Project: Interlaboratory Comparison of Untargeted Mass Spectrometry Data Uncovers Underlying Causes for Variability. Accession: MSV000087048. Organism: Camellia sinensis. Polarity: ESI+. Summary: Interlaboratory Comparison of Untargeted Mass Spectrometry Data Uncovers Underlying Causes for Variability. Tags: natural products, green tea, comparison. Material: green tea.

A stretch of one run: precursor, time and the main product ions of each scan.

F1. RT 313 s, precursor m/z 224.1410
58.065 4
60.081 4
79.055 8
93.071 30
97.969 4
101.949 14
107.086 2
119.047 2
121.066 28
137.964 6
138.970 4
142.975 3
165.056 100
166.058 10
182.962 5
183.033 2
186.132 3
187.131 19

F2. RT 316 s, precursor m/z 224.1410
58.066 4
60.080 2
79.054 7
93.071 36
95.085 4
97.102 2
101.950 11
121.065 28
122.066 3
137.965 3
141.937 2
142.978 2
165.055 100
166.061 11
175.150 2
182.964 2
211.173 2

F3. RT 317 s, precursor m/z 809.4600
439.357 100
440.360 32
441.366 4
457.367 5
633.400 14
634.402 5

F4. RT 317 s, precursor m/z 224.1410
79.056 5
91.055 3
93.071 29
94.075 2
95.086 2
97.969 5
99.969 2
101.950 15
109.102 2
119.049 4
121.066 18
137.964 3
138.972 2
141.963 2
147.120 3
165.056 100
166.059 12
175.146 6

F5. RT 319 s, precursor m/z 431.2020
74.098 21
109.106 20
138.059 26
143.122 19
149.138 28
199.148 19
224.100 27
227.118 26
229.987 35
237.119 18
237.134 22
243.140 37
265.054 24
311.245 38
315.233 18
319.080 35
323.201 26
364.182 21
389.180 41
390.114 40
393.292 44
399.300 19
401.125 21
405.059 25
406.668 20
414.305 19
415.102 100
415.288 25

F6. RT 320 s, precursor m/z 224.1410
58.065 4
60.081 2
79.054 10
81.071 2
83.086 3
91.055 3
93.070 33
94.075 3
95.087 3
97.969 4
99.971 3
101.950 14
109.102 5
119.052 3
119.084 2
121.066 29
141.960 4
165.055 100
166.060 15
175.147 4
182.962 4
193.163 4

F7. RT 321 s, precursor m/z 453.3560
95.088 12
109.097 12
121.105 11
123.115 13
147.109 12
147.125 20
149.134 19
175.150 15
187.148 16
189.163 24
191.181 100
192.179 12
201.163 44
203.180 22
217.196 25
229.159 12
233.151 14
235.162 11
237.152 14
247.168 53
289.143 11
303.195 11
407.331 56
413.263 35
435.328 47
436.324 22
437.345 52
438.342 12

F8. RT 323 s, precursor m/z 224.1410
60.081 4
79.054 12
91.055 2
93.071 38
94.073 3
95.086 6
97.102 4
97.969 5
99.969 3
101.951 15
103.055 2
109.101 4
119.048 6
121.066 30
122.069 3
133.102 2
137.965 4
138.973 3
141.959 5
142.980 3
165.055 100
166.059 11
175.149 4
182.961 3
207.031 10

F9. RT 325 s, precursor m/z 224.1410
58.065 2
60.080 2
79.054 5
91.055 2
93.071 31
94.074 3
97.966 3
101.950 17
121.065 32
123.012 3
165.056 100
166.058 14
167.003 3
185.018 3
207.034 8
208.034 4

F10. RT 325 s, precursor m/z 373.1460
71.047 34
121.105 26
135.078 37
169.001 62
172.085 30
185.019 42
224.088 31
229.083 30
231.178 33
234.910 100
243.019 29
247.062 31
252.910 40
253.930 32
267.997 32
301.089 36
312.102 37
317.178 29
329.092 31
333.134 38
333.199 41
340.088 35
341.212 29
343.088 37
355.082 33
357.093 33
358.104 34
359.110 54

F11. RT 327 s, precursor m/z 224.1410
79.054 7
91.053 2
93.070 31
94.075 3
101.951 9
119.049 5
121.065 31
123.013 4
138.972 2
165.055 100
166.058 7
167.002 14
182.963 2
185.012 22

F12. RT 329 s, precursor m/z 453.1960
111.045 6
149.025 4
155.071 100
156.072 6
161.132 2
173.083 2
193.050 42
194.056 4
235.164 3
237.077 48
238.080 6
241.047 2
281.102 17
301.141 3
349.003 5
349.019 3
365.121 14
365.160 3
366.129 2
367.187 2
391.148 3
409.148 75
409.350 3
410.153 14
411.155 3
413.268 6
432.192 6
437.336 3

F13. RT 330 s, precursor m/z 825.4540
85.028 4
141.020 21
149.132 4
159.029 25
177.040 18
189.164 9
207.177 7
235.169 5
249.187 6
261.060 5
261.184 7
289.216 4
317.050 17
329.245 4
335.061 10
353.070 13
397.309 16
398.313 4
409.346 25
410.350 6
437.340 100
438.345 29
439.350 6
454.338 5
455.352 99
456.356 32
457.355 5
613.375 10

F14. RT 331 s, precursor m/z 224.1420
58.064 3
60.081 2
61.040 2
79.054 7
83.086 8
91.054 2
93.071 27
100.113 91
101.116 5
101.949 15
119.050 6
121.066 30
122.069 3
137.964 4
143.118 29
144.121 7
165.056 100
166.058 11
167.060 4
182.963 2

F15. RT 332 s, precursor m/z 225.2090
61.040 4
83.086 12
100.113 100
101.116 9
143.118 32
144.121 3
165.055 5

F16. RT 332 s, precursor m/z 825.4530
141.019 12
149.136 4
159.029 19
163.139 4
177.038 15
189.170 4
203.180 6
207.171 5
249.184 5
261.062 5
261.186 4
317.047 23
335.059 12
336.063 4
353.072 6
397.307 10
398.316 6
409.348 19
425.334 5
437.343 95
438.344 32
453.339 4
454.338 12
455.350 100
456.356 31
457.355 5
613.380 8
825.442 6

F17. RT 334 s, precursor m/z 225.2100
61.041 3
83.086 12
93.071 14
100.113 100
101.116 10
101.950 11
121.066 11
143.119 25
165.055 35
166.061 5

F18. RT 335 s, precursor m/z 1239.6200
120.045 6
127.032 5
164.048 9
164.086 6
187.148 6
191.151 5
309.079 5
437.341 10
478.361 5
625.161 100
626.158 27
637.408 11
638.395 5
702.314 5
746.638 6
863.834 6
871.568 7
872.858 7
961.991 6
963.605 9
1000.380 6
1037.012 5
1108.462 5
1190.835 8
1194.046 5
1230.069 5

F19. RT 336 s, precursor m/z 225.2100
58.066 3
61.039 3
79.054 9
83.086 11
85.098 4
91.054 4
93.071 36
94.073 5
100.113 100
101.116 9
101.951 28
102.925 3
119.049 3
121.066 35
122.069 4
142.977 4
143.117 43
144.120 3
165.055 98
166.059 13
184.104 3

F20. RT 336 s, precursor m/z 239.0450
72.044 100
73.048 6
88.023 12
114.957 4
159.022 3
183.913 2
197.927 4

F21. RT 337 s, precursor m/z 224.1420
79.054 8
83.088 3
91.056 2
93.071 32
94.074 3
99.971 3
100.112 31
101.951 19
109.096 3
119.049 3
121.064 31
122.068 2
141.937 2
142.980 3
143.121 11
165.055 100
166.059 7
182.962 3
183.974 2

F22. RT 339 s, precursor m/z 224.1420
58.064 3
60.082 3
79.055 7
91.057 3
93.071 31
94.074 3
97.967 3
100.112 23
101.950 18
103.052 2
119.051 4
121.066 32
142.977 3
143.119 5
165.055 100
166.058 9
182.962 2

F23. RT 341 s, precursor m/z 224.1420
60.081 2
79.055 9
83.087 3
91.053 3
93.070 32
100.113 21
101.949 19
119.050 3
121.064 29
138.973 3
141.935 2
143.118 9
143.967 3
165.056 100
166.058 11
182.963 3

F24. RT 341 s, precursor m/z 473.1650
149.024 7
341.066 14
341.088 2
342.071 3
385.091 38
386.095 12
387.094 4
429.119 100
430.120 26
431.128 3

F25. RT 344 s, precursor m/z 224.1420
58.066 5
60.080 3
79.054 6
83.087 2
91.057 2
93.070 30
94.074 3
100.113 18
101.950 18
119.051 6
121.065 34
122.068 4
137.966 2
138.973 2
141.934 2
143.118 4
165.055 100
166.058 9

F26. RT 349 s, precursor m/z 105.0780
65.039 14
77.040 100
79.052 79
80.049 21
80.055 8
89.040 7
103.053 84

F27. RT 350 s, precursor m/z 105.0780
64.021 39
65.041 47
77.038 100
79.053 78
86.047 39
103.055 58

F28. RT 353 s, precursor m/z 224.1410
58.067 3
60.082 3
79.054 9
93.071 28
100.112 7
101.950 17
119.049 6
121.066 30
122.067 4
137.967 3
141.936 2
165.055 100
166.058 9

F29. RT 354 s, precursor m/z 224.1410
58.065 3
79.054 6
91.053 2
93.070 30
94.075 2
100.113 6
101.950 8
121.066 27
122.069 2
165.055 100
166.061 9
182.962 2

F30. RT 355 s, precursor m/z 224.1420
58.066 3
60.081 2
79.055 12
91.056 3
93.070 34
94.075 3
95.084 2
100.113 6
101.949 9
119.050 3
121.066 31
138.970 3
165.055 100
166.058 10
182.963 4

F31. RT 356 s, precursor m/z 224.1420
60.081 3
79.054 11
91.053 3
93.070 38
100.112 13
101.950 15
119.049 9
121.065 39
122.068 3
137.966 3
138.972 4
143.122 2
165.055 100
166.058 16
182.964 3

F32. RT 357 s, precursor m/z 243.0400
72.045 100
73.047 3
76.021 19
88.023 8
133.052 9
133.062 5
134.007 4
136.022 10
149.030 28
150.002 3
153.979 73
154.986 15
155.975 8
162.080 48
163.087 7
164.043 29
165.053 4
177.044 3
178.055 13
179.064 96
179.995 3
180.067 9
181.069 3
194.048 7
195.060 39
196.063 5
197.967 11
225.015 7

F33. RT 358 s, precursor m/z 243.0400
72.045 100
73.050 4
76.022 13
88.021 9
114.957 3
124.088 4
133.052 21
134.003 7
134.059 5
136.022 13
147.059 5
149.031 23
150.003 8
153.979 78
154.984 15
155.977 7
162.080 52
163.081 5
164.041 39
165.044 5
166.035 4
178.055 16
179.064 89
180.066 18
194.050 4
195.059 38
197.969 20
225.010 6

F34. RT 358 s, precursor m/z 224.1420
58.066 4
77.040 2
79.055 7
91.056 6
93.071 33
94.074 4
100.113 9
101.951 11
119.050 2
121.066 24
137.964 3
138.975 2
142.978 3
165.055 100
165.978 2
166.060 7
182.966 4
218.125 2

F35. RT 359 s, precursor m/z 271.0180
72.045 100
73.049 3
165.978 7
213.982 2
225.945 14
227.940 2

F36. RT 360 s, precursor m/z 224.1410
79.055 7
93.071 34
99.973 2
100.113 6
101.951 16
101.964 2
119.050 6
121.066 30
137.963 3
165.056 100
165.978 20
166.060 10
167.979 2
182.964 5

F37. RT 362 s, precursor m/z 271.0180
72.045 100
73.048 4
165.979 8
213.981 3
225.945 15
227.941 2

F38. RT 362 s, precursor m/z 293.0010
95.084 21
107.089 23
109.101 20
117.069 19
119.053 30
123.082 26
127.115 17
133.103 17
135.119 27
136.931 16
142.078 52
147.116 25
149.145 18
151.045 22
157.103 100
158.106 27
161.135 17
163.146 17
164.080 16
173.127 16
187.149 26
195.138 18
246.111 38
256.256 23
261.218 19
275.209 18
277.221 58

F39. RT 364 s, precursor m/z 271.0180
72.045 100
73.049 3
165.978 6
213.979 3
225.945 13
226.947 3
227.940 2

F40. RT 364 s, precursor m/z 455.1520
79.053 14
108.088 9
109.104 13
125.096 12
131.089 16
139.038 100
145.099 19
149.135 10
151.108 11
163.154 10
175.106 11
191.179 15
216.188 13
219.180 19
237.169 9
290.092 9
335.177 9
342.244 8
395.953 9
408.340 31
409.349 23
413.261 24
414.265 22
421.305 9
425.085 40
437.338 13
440.101 11
441.119 9

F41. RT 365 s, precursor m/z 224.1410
79.054 6
81.070 3
83.087 2
91.057 4
93.070 32
95.086 4
99.972 4
100.111 5
101.952 13
102.927 2
109.102 3
119.048 4
121.066 35
122.069 2
143.120 2
165.055 100
166.057 9
167.064 2
182.968 2

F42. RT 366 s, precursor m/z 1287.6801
147.066 12
163.060 26
191.180 10
245.152 13
279.107 20
305.086 9
309.118 17
321.081 9
339.094 34
405.317 10
417.317 33
423.329 14
435.324 57
436.327 24
453.337 56
454.341 20
471.347 23
535.378 86
536.364 10
536.384 34
553.388 100
554.393 29
555.400 11
571.398 33
572.407 13
729.420 18
730.416 10
747.431 10

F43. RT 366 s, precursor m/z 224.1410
79.054 9
83.088 3
91.054 2
93.070 33
94.076 3
95.086 2
97.102 3
100.112 6
101.952 13
109.102 4
119.048 4
121.066 36
122.071 2
133.101 3
138.970 2
142.978 3
165.056 100
166.058 9
182.961 3

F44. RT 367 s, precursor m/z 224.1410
58.065 3
60.082 3
79.054 8
91.056 4
93.070 35
94.074 3
100.115 4
101.950 15
121.066 35
122.066 3
142.979 2
165.056 100
166.059 13
182.966 2

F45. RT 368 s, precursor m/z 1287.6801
85.031 27
163.060 36
177.038 21
191.178 22
279.106 66
295.111 23
339.095 75
401.324 19
407.327 22
417.316 33
423.328 29
435.329 49
435.346 22
436.325 36
449.132 19
453.337 81
471.347 26
535.373 100
553.392 84
554.389 35
554.413 20
555.411 26
571.375 35
571.395 26
585.376 20
697.426 20
713.410 25
805.966 20

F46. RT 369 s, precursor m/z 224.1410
58.066 4
79.056 7
93.070 34
100.112 8
101.952 10
119.047 4
121.065 24
122.070 3
137.965 2
143.117 2
165.056 100
166.058 8
182.964 4

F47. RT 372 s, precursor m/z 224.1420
58.066 2
60.081 4
79.055 10
91.057 3
93.070 34
94.074 2
100.113 7
101.950 15
119.050 4
121.066 23
122.068 3
137.965 3
138.972 2
165.056 100
166.059 6
182.964 3

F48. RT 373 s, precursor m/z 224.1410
58.065 3
79.055 7
91.055 3
93.071 25
94.074 2
98.960 2
99.969 2
100.112 4
101.951 16
102.925 3
119.049 4
121.065 23
122.070 4
137.964 3
138.972 2
141.934 2
165.055 100
166.057 6

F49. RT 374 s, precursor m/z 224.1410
60.078 2
79.054 9
93.071 33
94.073 3
99.971 4
100.112 2
101.951 15
119.050 3
121.065 26
137.061 2
137.963 2
138.971 4
165.056 100
166.059 12

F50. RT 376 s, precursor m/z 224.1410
58.065 4
60.080 2
77.040 3
79.055 10
91.055 3
93.070 36
94.074 4
99.971 2
100.112 5
101.950 20
102.927 3
119.048 7
121.066 37
122.069 3
137.963 3
138.969 2
141.937 2
142.979 2
165.055 100
166.059 12
182.963 5

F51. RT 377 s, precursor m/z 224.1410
58.065 3
60.081 3
79.055 5
91.055 4
93.071 31
100.112 4
101.951 17
119.050 5
121.066 20
122.068 4
137.964 3
165.055 100
166.058 7
